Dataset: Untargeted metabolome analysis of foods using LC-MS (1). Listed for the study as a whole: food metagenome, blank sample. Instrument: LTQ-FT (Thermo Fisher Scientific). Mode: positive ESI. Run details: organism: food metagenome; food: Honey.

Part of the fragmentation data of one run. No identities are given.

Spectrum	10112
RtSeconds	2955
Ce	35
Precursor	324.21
268.171 | 100

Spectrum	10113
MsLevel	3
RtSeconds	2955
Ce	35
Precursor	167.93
125.876 | 100
109.875 | 80
149.939 | 38
138.128 | 15
126.868 | 13
139.972 | 13

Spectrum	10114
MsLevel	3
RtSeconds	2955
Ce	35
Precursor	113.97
95.963 | 100

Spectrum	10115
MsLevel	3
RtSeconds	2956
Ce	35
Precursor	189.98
171.862 | 100

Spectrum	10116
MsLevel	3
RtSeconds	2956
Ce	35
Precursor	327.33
281.199 | 100
309.150 | 7
299.164 | 7
191.262 | 3
143.957 | 3

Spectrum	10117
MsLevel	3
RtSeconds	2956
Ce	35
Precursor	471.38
309.365 | 100
220.011 | 73
308.196 | 65
454.186 | 55
221.165 | 42
453.154 | 30
291.308 | 24
164.098 | 22
163.137 | 19
146.041 | 8
335.446 | 7
160.893 | 7
292.350 | 6
237.598 | 4

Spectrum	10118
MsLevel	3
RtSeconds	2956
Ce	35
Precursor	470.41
308.238 | 100
309.229 | 74
453.333 | 53
220.185 | 45
221.243 | 13
452.364 | 12
292.475 | 12
291.069 | 10
251.261 | 10
290.103 | 7
399.631 | 6
389.189 | 6
164.157 | 4
454.590 | 4

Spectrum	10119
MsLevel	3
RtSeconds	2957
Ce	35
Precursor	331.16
169.000 | 100
187.242 | 63
277.070 | 17
126.993 | 13
185.309 | 13

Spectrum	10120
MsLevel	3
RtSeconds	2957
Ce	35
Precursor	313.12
240.377 | 100
121.056 | 20
108.795 | 14
277.471 | 11

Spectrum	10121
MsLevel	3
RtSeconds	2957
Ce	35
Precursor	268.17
212.135 | 100
252.175 | 10
184.184 | 4

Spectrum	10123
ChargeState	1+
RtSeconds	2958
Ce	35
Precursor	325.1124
288.725 | 100
268.127 | 93
269.189 | 46
307.136 | 24
270.977 | 21
162.858 | 7
253.030 | 6
144.870 | 5
247.008 | 5
193.242 | 5
126.987 | 4
173.057 | 3

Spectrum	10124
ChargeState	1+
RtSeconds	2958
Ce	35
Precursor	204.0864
168.010 | 100
113.982 | 60
186.036 | 26
137.939 | 23
156.055 | 20
125.881 | 17
95.932 | 12
149.981 | 10
144.011 | 9
187.058 | 3

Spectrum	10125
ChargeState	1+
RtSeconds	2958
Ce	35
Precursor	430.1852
327.299 | 100
326.303 | 93
190.037 | 59
191.101 | 54
298.223 | 41
413.266 | 31
340.320 | 28
341.224 | 21
385.467 | 20
299.238 | 20
395.163 | 18
367.309 | 17
279.086 | 17
348.408 | 15
278.040 | 15
296.330 | 12
325.202 | 10
280.160 | 9
297.315 | 8
311.668 | 7
384.411 | 7
357.286 | 7
333.401 | 7
349.376 | 6
162.077 | 6
251.225 | 4
145.118 | 4
173.056 | 4
281.135 | 4
144.144 | 4
337.235 | 4
181.148 | 3
328.335 | 3
264.104 | 3

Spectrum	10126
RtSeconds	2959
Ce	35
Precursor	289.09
271.059 | 100
126.954 | 25
227.141 | 25
253.152 | 15
208.994 | 9
235.049 | 7
223.059 | 6
261.289 | 6
184.846 | 6
241.011 | 6
280.227 | 5
174.822 | 5
228.229 | 4
199.053 | 4
200.036 | 4
194.892 | 3

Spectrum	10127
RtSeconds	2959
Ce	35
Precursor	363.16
345.188 | 100
327.195 | 37
273.166 | 8
346.228 | 5
302.888 | 4
216.139 | 3

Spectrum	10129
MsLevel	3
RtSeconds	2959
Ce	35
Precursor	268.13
212.129 | 100
252.112 | 5

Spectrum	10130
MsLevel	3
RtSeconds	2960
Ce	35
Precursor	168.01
109.891 | 100
149.942 | 80
125.965 | 47
137.995 | 22
127.059 | 8

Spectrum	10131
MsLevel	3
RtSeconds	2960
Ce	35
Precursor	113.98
95.988 | 100

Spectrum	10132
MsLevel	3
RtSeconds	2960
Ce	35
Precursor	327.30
281.215 | 100
299.240 | 34
280.196 | 23
189.944 | 13
271.149 | 10
309.418 | 7

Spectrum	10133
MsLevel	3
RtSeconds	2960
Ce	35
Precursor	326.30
280.128 | 100
281.153 | 27
311.132 | 7
298.193 | 7
308.994 | 5
296.994 | 3
190.882 | 3

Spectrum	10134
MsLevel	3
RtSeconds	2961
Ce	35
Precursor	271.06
209.103 | 100
243.169 | 45
229.005 | 11
222.509 | 11
197.308 | 7
181.119 | 5
201.046 | 3

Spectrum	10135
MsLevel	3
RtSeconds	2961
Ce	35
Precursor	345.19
327.312 | 100
299.101 | 45
289.202 | 24
317.382 | 13
270.987 | 10
296.988 | 6

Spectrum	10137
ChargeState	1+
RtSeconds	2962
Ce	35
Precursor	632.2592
470.360 | 100
452.378 | 12

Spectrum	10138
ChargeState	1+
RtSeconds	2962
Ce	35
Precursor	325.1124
288.982 | 100
268.131 | 73
269.143 | 51
307.069 | 28
271.034 | 20
288.279 | 19
258.894 | 17
162.929 | 14
253.014 | 7
144.847 | 5
240.974 | 4
213.082 | 4
199.053 | 4
222.956 | 3
258.293 | 3
155.036 | 3

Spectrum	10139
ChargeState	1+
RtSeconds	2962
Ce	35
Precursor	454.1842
436.269 | 100
418.233 | 20
392.370 | 15
300.134 | 9
390.276 | 9
408.417 | 7
374.128 | 5
356.162 | 4
306.146 | 4

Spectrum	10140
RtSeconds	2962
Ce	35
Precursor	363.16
344.970 | 100
327.054 | 27
334.875 | 6
242.019 | 6
259.131 | 4
328.246 | 4

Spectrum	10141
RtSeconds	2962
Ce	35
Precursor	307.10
289.167 | 100
145.034 | 77
271.020 | 59
261.061 | 33
217.045 | 22
297.991 | 16
243.256 | 14
293.233 | 12
162.837 | 12
288.359 | 10
244.995 | 10
234.972 | 7
231.266 | 6
217.942 | 6
241.170 | 6
290.021 | 5
269.879 | 5
259.009 | 5
219.211 | 5
298.738 | 4
165.180 | 4
272.283 | 4
257.734 | 4
204.811 | 4
201.127 | 4
263.328 | 4
169.066 | 3
277.300 | 3

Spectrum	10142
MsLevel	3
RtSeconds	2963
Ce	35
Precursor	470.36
308.215 | 100
220.154 | 66
453.413 | 24
452.475 | 15
291.253 | 12
162.987 | 7
290.204 | 5
234.117 | 3
334.356 | 3

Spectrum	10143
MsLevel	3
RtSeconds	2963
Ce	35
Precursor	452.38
291.244 | 100
233.143 | 59
219.182 | 42
220.145 | 20
162.822 | 17
290.280 | 15

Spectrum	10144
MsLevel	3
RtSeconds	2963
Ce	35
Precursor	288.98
126.894 | 100
252.939 | 77
271.101 | 45
145.185 | 32

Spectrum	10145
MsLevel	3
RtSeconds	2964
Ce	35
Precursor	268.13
212.059 | 100
252.303 | 16

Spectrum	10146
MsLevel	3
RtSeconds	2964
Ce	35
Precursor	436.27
392.265 | 100
418.235 | 88
390.328 | 68
374.270 | 41
346.508 | 36
350.250 | 19
299.894 | 17
408.286 | 15
318.383 | 12
336.303 | 11
364.390 | 10
282.081 | 10
308.211 | 10
348.143 | 10
400.222 | 10
362.199 | 9
156.149 | 9
226.228 | 8
356.262 | 7
290.245 | 7
376.286 | 6
304.422 | 6
332.168 | 6
251.961 | 6
347.243 | 5
242.229 | 5
328.318 | 5
201.985 | 4
264.197 | 4
214.179 | 4
255.907 | 4
382.258 | 4
266.356 | 4
292.343 | 4
192.269 | 3
371.900 | 3

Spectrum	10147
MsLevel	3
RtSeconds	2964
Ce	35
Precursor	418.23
400.140 | 100

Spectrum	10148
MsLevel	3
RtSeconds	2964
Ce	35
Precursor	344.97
327.325 | 100
291.205 | 35
280.907 | 17

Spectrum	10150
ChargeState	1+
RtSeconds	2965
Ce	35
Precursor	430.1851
326.136 | 100
189.921 | 99
298.289 | 25
366.352 | 17
143.992 | 17
280.146 | 12
278.242 | 12
384.276 | 11
296.174 | 10
171.964 | 9
412.127 | 8
327.341 | 7
340.314 | 7
250.311 | 5
198.205 | 4
282.299 | 3
270.316 | 3

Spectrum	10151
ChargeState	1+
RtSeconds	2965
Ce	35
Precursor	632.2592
470.319 | 100
452.384 | 14

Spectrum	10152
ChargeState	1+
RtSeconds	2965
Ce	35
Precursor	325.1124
289.000 | 100
269.145 | 51
268.098 | 43
270.942 | 23
252.875 | 14
258.885 | 11
306.892 | 10
144.937 | 6
247.171 | 3

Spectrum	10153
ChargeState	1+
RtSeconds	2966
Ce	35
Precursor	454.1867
436.244 | 100
418.361 | 9
392.248 | 8
374.296 | 8
408.291 | 8
437.325 | 5
300.141 | 5

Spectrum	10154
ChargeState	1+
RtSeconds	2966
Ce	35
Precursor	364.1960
345.966 | 100
346.977 | 75
292.992 | 47
328.177 | 44
311.072 | 28
329.031 | 16
184.990 | 10
169.047 | 9
273.765 | 8
319.079 | 7
152.989 | 6
275.192 | 5
317.147 | 5
165.922 | 5
144.885 | 5
335.759 | 5
203.086 | 4
252.196 | 4
343.720 | 3

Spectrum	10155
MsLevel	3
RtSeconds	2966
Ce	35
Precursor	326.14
280.207 | 100
308.063 | 9
298.238 | 4
